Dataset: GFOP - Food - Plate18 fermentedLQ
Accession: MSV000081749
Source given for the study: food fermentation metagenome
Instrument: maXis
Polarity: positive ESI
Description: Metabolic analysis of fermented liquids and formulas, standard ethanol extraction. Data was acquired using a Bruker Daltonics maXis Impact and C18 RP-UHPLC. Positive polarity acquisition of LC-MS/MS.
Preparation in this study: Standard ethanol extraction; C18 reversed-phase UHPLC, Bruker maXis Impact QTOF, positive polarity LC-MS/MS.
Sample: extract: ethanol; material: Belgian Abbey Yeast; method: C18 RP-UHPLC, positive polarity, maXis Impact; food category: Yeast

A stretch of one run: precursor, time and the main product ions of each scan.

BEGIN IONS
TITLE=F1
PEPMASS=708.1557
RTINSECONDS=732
706.1484 85
706.4830 100
END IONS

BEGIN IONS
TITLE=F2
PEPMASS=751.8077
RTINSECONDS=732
706.1486 92
706.4832 100
706.8175 69
707.1522 30
707.4838 14
707.8211 5
END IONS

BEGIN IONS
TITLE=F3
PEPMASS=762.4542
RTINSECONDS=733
706.1475 80
706.4823 100
706.8167 62
707.1520 30
707.4855 13
707.8189 3
END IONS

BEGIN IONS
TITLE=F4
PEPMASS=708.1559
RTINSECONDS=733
706.1490 85
706.4836 100
END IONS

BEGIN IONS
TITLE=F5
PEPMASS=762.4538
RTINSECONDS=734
706.1479 98
706.3723 2
706.4839 100
706.8167 70
707.1511 32
707.4836 15
707.8216 4
END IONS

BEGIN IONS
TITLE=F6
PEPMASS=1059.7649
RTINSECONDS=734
99.0818 2
117.0903 6
157.1055 2
157.1206 4
175.1330 6
186.1231 5
215.1448 3
233.1770 3
244.1649 3
389.2507 4
447.2957 4
505.3363 3
563.3762 5
564.3804 3
621.4163 7
679.4613 8
680.4570 3
706.1540 4
706.4755 3
706.8146 2
737.5016 7
795.5492 9
796.5458 4
853.5906 6
854.5938 3
911.6265 7
912.6305 3
969.6775 4
1027.7146 3
1055.7162 45
1056.2170 100
1056.7159 79
1057.2196 40
1057.7197 18
1058.2144 7
1059.7662 18
END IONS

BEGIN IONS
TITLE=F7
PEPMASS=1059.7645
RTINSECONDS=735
87.0433 2
99.0807 4
115.0748 3
117.0900 7
157.1236 5
175.1325 5
186.1242 5
233.1749 4
389.2512 4
447.2929 4
505.3339 4
563.3795 6
621.4153 6
622.4160 2
679.4598 9
706.1442 6
706.4844 5
706.8183 4
737.4990 8
738.4949 2
795.5466 6
796.5436 2
853.5809 7
854.5963 3
911.6237 4
912.6258 3
969.6720 2
1027.7126 3
1055.7159 46
1056.2164 100
1056.7179 80
1057.2166 42
1057.7166 18
1058.2156 8
1059.7657 16
END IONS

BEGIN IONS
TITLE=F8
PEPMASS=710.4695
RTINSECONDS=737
706.4830 15
706.8172 100
707.1518 69
707.4863 34
707.8213 11
708.1553 3
END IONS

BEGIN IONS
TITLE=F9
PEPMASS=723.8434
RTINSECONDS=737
389.2480 2
409.2637 3
438.2904 4
447.2928 4
467.3082 4
496.3288 2
505.3373 3
525.8522 2
621.4153 2
679.4579 3
706.1487 100
706.4836 99
706.8181 51
707.1538 18
707.4844 4
END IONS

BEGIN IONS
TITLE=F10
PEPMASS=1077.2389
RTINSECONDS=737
706.1507 3
706.4872 4
706.8123 2
795.5429 3
853.5826 2
1047.7266 93
1048.2294 100
1048.7301 53
1049.2301 20
1049.7332 5
1077.2483 88
END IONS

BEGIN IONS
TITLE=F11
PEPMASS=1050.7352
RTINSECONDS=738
1047.7269 86
1048.2288 100
1048.7302 66
1049.2311 29
END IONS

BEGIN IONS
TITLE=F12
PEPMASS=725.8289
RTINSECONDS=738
409.2654 2
438.2888 2
438.7881 2
447.2916 2
467.3104 3
496.3285 2
525.3505 2
679.4572 2
706.1489 63
706.4835 61
706.8174 36
707.1520 16
707.4853 7
707.8153 1
725.8309 100
END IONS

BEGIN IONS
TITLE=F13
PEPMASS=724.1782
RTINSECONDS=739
351.2249 2
380.2459 4
389.2495 4
409.2655 4
409.7649 2
438.2863 6
438.7882 2
447.2932 3
467.3094 6
467.8104 3
496.3321 5
496.8306 2
505.3335 3
525.3505 3
525.8591 2
554.3711 3
563.3768 3
621.4163 3
679.4636 4
706.1481 100
706.4826 87
706.8184 53
707.1531 20
707.4872 5
END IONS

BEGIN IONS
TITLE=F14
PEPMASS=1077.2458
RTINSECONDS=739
157.1235 1
505.3359 1
563.3749 1
621.4184 2
679.4648 2
706.1480 2
706.4839 2
706.8148 2
737.5008 2
795.5435 2
853.5872 1
911.6303 1
969.6680 1
1047.7269 48
1048.2286 51
1048.7313 29
1049.2328 11
1049.7292 3
1074.2761 1
1074.7737 2
1075.2782 1
1075.7356 1
1077.2489 100
END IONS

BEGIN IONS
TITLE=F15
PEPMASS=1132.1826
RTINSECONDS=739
200.2362 3
706.1487 3
706.4843 3
1047.7277 88
1048.2302 100
1048.7318 66
1049.2321 28
1049.7296 13
1050.2249 3
END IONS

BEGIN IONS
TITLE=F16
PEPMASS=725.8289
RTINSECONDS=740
117.0909 1
186.1246 1
351.2237 1
380.2456 1
389.2512 1
409.2656 1
409.7682 1
438.2885 2
438.7899 1
447.2931 1
467.3089 2
467.8089 1
496.3297 2
496.8292 1
505.3329 1
525.3510 1
525.8537 1
554.3706 1
554.8747 1
563.3781 1
583.3925 1
612.4120 1
621.4180 1
679.4611 1
706.1480 22
706.4828 23
706.8174 14
707.1520 6
707.4857 2
725.8301 100
END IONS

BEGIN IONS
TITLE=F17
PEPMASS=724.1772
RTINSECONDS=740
117.0907 3
175.1325 3
186.1236 4
351.2250 4
380.2457 7
380.7463 3
389.2509 8
409.2663 11
409.7696 5
438.2877 14
438.7894 5
447.2926 9
467.3087 15
467.8095 6
496.3301 10
496.8305 5
505.3338 8
525.3508 11
525.8529 6
554.3690 6
554.8743 4
563.3755 6
583.3906 4
583.8973 4
621.4156 7
679.4594 8
706.1479 100
706.4822 96
706.8174 54
707.1507 21
707.4861 6
END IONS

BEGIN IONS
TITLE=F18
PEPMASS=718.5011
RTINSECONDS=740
117.0905 32
157.1034 20
175.1328 29
186.1240 35
215.1437 16
233.1737 20
313.1978 22
331.2098 20
342.2156 18
351.2244 46
371.2396 22
380.2457 74
380.7474 24
389.2506 57
409.2658 98
409.7689 40
438.2869 95
438.7888 55
447.2914 61
467.3087 100
467.8108 44
468.3109 18
496.3298 77
496.8326 49
505.3344 48
525.3505 67
525.8537 44
554.3690 55
554.8716 34
563.3761 41
583.3899 33
583.8955 19
612.4115 21
621.4172 33
679.4598 42
715.8148 19
END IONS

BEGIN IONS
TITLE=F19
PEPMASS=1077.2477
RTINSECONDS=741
99.0811 1
115.0765 1
117.0910 1
157.1222 1
175.1327 1
186.1231 1
389.2535 1
447.2936 1
505.3367 1
563.3766 1
621.4197 1
679.4612 2
706.1566 1
706.4839 1
706.8157 1
737.5013 1
738.5099 1
795.5449 2
796.5518 1
853.5858 2
854.5814 1
911.6304 1
912.6285 1
969.6644 1
970.6669 1
1047.7271 15
1048.2269 18
1048.7291 9
1049.2300 3
1049.7305 1
1074.2727 1
1074.7650 1
1075.2750 1
1075.7450 1
1077.2480 100
END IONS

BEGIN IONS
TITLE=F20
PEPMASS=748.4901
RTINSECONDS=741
706.0779 2
706.1470 74
706.4825 75
706.8165 45
707.1517 18
707.4845 8
707.8272 2
725.4948 83
725.8297 100
726.1634 67
726.4998 36
726.8340 15
727.1661 5
END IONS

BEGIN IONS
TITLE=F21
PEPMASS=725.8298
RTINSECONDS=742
380.2463 1
389.2508 1
409.2673 1
409.7672 1
438.2881 1
438.7903 1
447.2928 1
467.3080 2
467.8109 1
496.3297 1
496.8310 1
505.3335 1
525.3510 1
525.8513 1
554.3706 1
554.8722 1
563.3760 1
583.3907 1
621.4166 1
679.4587 1
706.1479 9
706.4828 9
706.8165 5
707.1516 2
707.4874 1
725.8299 100
END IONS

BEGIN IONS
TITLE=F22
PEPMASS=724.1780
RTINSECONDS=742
117.0915 9
175.1329 7
186.1228 8
313.1989 7
351.2253 7
380.2456 16
380.7476 6
389.2503 13
409.2665 23
409.7692 11
438.2875 27
438.7885 13
447.2928 17
467.3088 26
467.8095 13
496.3294 26
496.8308 14
505.3353 14
525.3499 20
525.8517 10
554.3699 15
554.8741 9
563.3751 12
583.3896 11
583.8920 6
612.4124 8
621.4186 15
679.4603 18
680.4642 8
706.1490 100
706.4825 93
706.8176 50
707.1525 17
END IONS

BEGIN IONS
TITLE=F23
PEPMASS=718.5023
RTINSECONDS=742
117.0915 29
157.1032 15
175.1323 22
186.1236 25
233.1743 17
313.1981 27
322.2035 15
331.2104 16
342.2194 16
351.2241 32
371.2411 25
380.2459 62
380.7466 26
389.2502 46
409.2670 88
409.7675 30
410.2706 15
429.2825 16
438.2877 99
438.7893 52
447.2930 55
467.3086 100
467.8101 44
496.3280 80
496.8307 39
505.3336 38
525.3515 62
525.8535 32
554.3701 47
554.8736 25
563.3765 28
583.3936 32
583.8941 16
612.4105 19
621.4206 27
679.4619 35
END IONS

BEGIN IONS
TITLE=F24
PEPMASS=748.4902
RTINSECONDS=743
706.1480 25
706.4824 25
706.8182 16
707.1533 6
707.4849 2
725.4958 92
725.8295 100
726.1649 66
726.4995 37
726.8353 14
727.1697 5
END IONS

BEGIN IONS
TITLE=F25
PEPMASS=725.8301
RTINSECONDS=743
380.2462 1
389.2505 1
409.2665 1
438.2883 1
438.7902 1
447.2938 1
467.3088 1
467.8106 1
496.3288 1
496.8304 1
505.3351 1
525.3502 1
554.3708 1
563.3762 1
583.3917 1
621.4175 1
679.4598 1
706.1486 3
706.4828 3
706.8177 2
707.1511 1
725.8304 100
END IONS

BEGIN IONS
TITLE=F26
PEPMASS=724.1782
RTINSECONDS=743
117.0911 21
175.1329 18
186.1239 21
313.1992 15
351.2252 20
371.2414 15
380.2456 35
380.7467 17
389.2504 31
409.2663 53
409.7686 24
438.2872 68
438.7903 31
447.2938 44
467.3084 69
467.8111 29
496.3292 62
496.8316 31
505.3355 38
525.3505 48
525.8517 24
554.3714 37
554.8727 25
563.3755 34
583.3928 27
583.8936 17
612.4126 18
621.4183 37
679.4601 51
680.4660 17
706.1486 99
706.4827 100
706.8173 53
707.1509 18
END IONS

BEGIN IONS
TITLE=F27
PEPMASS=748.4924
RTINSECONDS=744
706.1488 13
706.4833 12
706.8186 8
707.1508 4
725.4958 84
725.8304 100
726.1653 71
726.4995 33
726.8328 14
727.1673 4
END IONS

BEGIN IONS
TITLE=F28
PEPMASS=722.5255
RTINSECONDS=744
117.0914 33
175.1333 23
186.1237 28
313.1984 22
331.2098 21
351.2250 28
371.2405 22
380.2460 58
380.7468 30
389.2518 42
409.2672 87
409.7688 44
438.2879 90
438.7895 56
447.2922 65
467.3089 100
467.8103 58
496.3292 89
496.8318 49
497.3320 19
505.3346 49
525.3509 76
525.8525 45
526.3527 21
554.3698 54
554.8740 33
563.3775 43
583.3930 39
583.8940 28
612.4128 20
612.9161 19
621.4175 50
679.4595 61
680.4641 25
706.1487 25
706.4841 25
END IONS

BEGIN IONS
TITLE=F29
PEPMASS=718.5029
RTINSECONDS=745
117.0912 28
157.1029 13
175.1328 20
186.1241 22
233.1747 12
313.1984 20
331.2097 16
342.2185 17
351.2251 33
371.2406 21
380.2455 62
380.7477 22
389.2506 45
409.2665 87
409.7678 35
438.2877 100
438.7901 47
447.2928 51
467.3084 96
467.8099 47
468.3125 15
496.3290 81
496.8302 39
497.3322 13
505.3347 39
525.3505 63
525.8521 30
554.3707 44
554.8727 25
563.3758 27
583.3914 27
583.8939 16
612.4139 20
621.4186 24
641.4343 13
679.4610 29
END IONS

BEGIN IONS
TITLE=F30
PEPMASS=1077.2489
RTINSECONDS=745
117.0914 1
157.1212 1
175.1321 1
447.2946 1
505.3342 1
563.3754 1
621.4169 1
679.4615 1
737.5027 1
738.5046 1
795.5423 1
796.5474 1
853.5854 1
854.5909 1
911.6243 1
912.6342 1
969.6700 1
1047.7233 1
1048.2260 1
1048.7308 1
1074.2679 1
1074.7693 1
1075.2731 1
1077.2491 100
END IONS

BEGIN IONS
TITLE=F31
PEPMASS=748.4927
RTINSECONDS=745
706.1480 5
706.4826 4
706.8188 4
725.4952 85
725.8299 100
726.1648 70
726.4982 33
726.8323 13
727.1671 5
END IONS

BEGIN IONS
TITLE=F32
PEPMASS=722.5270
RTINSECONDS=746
117.0911 34
157.1039 22
175.1327 23
186.1232 30
313.1987 20
351.2245 29
371.2404 20
380.2452 61
380.7469 26
389.2509 43
409.2665 84
409.7682 43
438.2875 94
438.7897 47
439.2924 18
447.2926 63
467.3088 100
467.8088 52
468.3126 18
496.3297 93
496.8307 56
497.3317 22
505.3349 49
525.3505 72
525.8527 45
526.3544 20
554.3713 58
554.8724 36
563.3755 43
583.3922 39
583.8958 28
612.4124 27
612.9121 17
621.4183 48
679.4611 63
680.4645 25
END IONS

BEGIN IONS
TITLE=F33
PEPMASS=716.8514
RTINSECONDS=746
117.0911 26
157.1037 15
175.1327 19
186.1232 17
233.1744 17
313.1996 22
331.2107 14
342.2184 16
351.2257 32
371.2407 23
380.2455 52
380.7480 22
389.2514 38
409.2669 80
409.7689 38
438.2882 88
438.7905 43
447.2928 47
466.2995 12
467.3087 100
467.8111 43
468.3130 12
496.3298 78
496.8311 36
497.3341 13
505.3353 29
525.3500 53
525.8535 31
554.3716 40
554.8746 23
563.3769 17
583.3926 27
583.8944 16
612.4130 16
621.4166 17
679.4609 17
END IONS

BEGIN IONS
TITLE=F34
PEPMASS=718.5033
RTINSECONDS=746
117.0914 28
157.1035 14
175.1330 21
186.1240 19
313.1982 19
331.2091 14
342.2199 14
351.2257 31
371.2407 20
380.2467 58
380.7483 25
389.2513 41
409.2674 84
409.7689 34
429.2820 13
438.2881 99
438.7896 47
447.2929 56
448.2977 12
467.3091 100
467.8107 44
468.3128 12
496.3302 78
496.8321 42
497.3330 13
505.3350 35
525.3506 62
525.8524 34
554.3716 41
554.8738 24
563.3755 25
583.3932 28
583.8953 18
612.4132 20
621.4185 25
679.4605 25
END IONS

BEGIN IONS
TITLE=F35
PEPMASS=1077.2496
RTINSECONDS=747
117.0909 1
157.1230 1
175.1323 1
186.1234 1
447.2948 1
505.3368 1
563.3769 1
621.4196 1
679.4615 1
680.4629 1
737.5029 1
795.5436 2
796.5491 1
853.5858 1
854.5878 1
911.6282 1
969.6707 1
1027.7164 1
1048.2269 1
1074.2697 1
1074.7710 1
1075.2781 1
1077.2500 100
END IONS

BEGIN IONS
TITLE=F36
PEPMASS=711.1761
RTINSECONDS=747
81.0328 7
87.0451 17
99.0818 19
108.0861 58
115.0751 19
117.0909 44
137.1067 36
157.1222 24
166.1275 27
175.1326 42
186.1249 21
195.1480 13
215.1457 13
224.1689 7
233.1744 25
291.2140 12
313.2014 9
331.2090 11
371.2442 8
389.2510 19
429.2822 10
447.2928 34
448.2924 7
487.3251 10
505.3326 38
506.3405 7
563.3771 24
564.3809 11
621.4198 27
622.4296 7
679.4596 19
706.8188 8
707.1501 21
707.4853 100
707.8193 46
708.1548 23
END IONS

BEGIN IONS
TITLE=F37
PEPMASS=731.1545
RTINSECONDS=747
99.0818 3
117.0910 6
157.1249 3
175.1314 3
186.1258 3
249.0587 3
307.1056 5
380.2513 3
389.2522 6
409.2644 3
447.2947 7
496.8374 3
505.3360 6
506.3447 3
563.3743 7
621.4214 6
679.4581 10
680.4601 4
706.1489 45
706.4825 69
706.8176 36
707.1520 16
707.4840 8
713.3903 4
725.8314 6
726.1652 8
726.4959 11
726.8335 15
727.1699 47
727.5012 95
727.8367 38
728.1708 11
731.1547 100
END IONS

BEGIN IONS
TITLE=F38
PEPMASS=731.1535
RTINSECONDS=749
108.0877 2
115.0770 2
117.0911 4
157.1223 3
175.1327 3
186.1227 3
233.1772 2
365.1510 2
389.2504 3
409.2657 2
447.2963 6
467.3180 2
505.3351 3
563.3772 7
564.3785 2
612.4099 2
621.4191 6
679.4572 8
680.4665 4
706.1485 27
706.4835 23
706.8165 16
707.1548 8
707.4850 3
725.8295 3
726.1617 7
726.4978 10
726.8330 17
727.1669 34
727.5010 100
727.8350 28
728.1752 9
728.5078 3
731.1550 70
END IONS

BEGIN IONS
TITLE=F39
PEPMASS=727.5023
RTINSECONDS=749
725.4952 83
725.8300 100
END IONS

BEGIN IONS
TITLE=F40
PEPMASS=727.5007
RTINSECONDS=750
725.4953 82
725.8300 100
END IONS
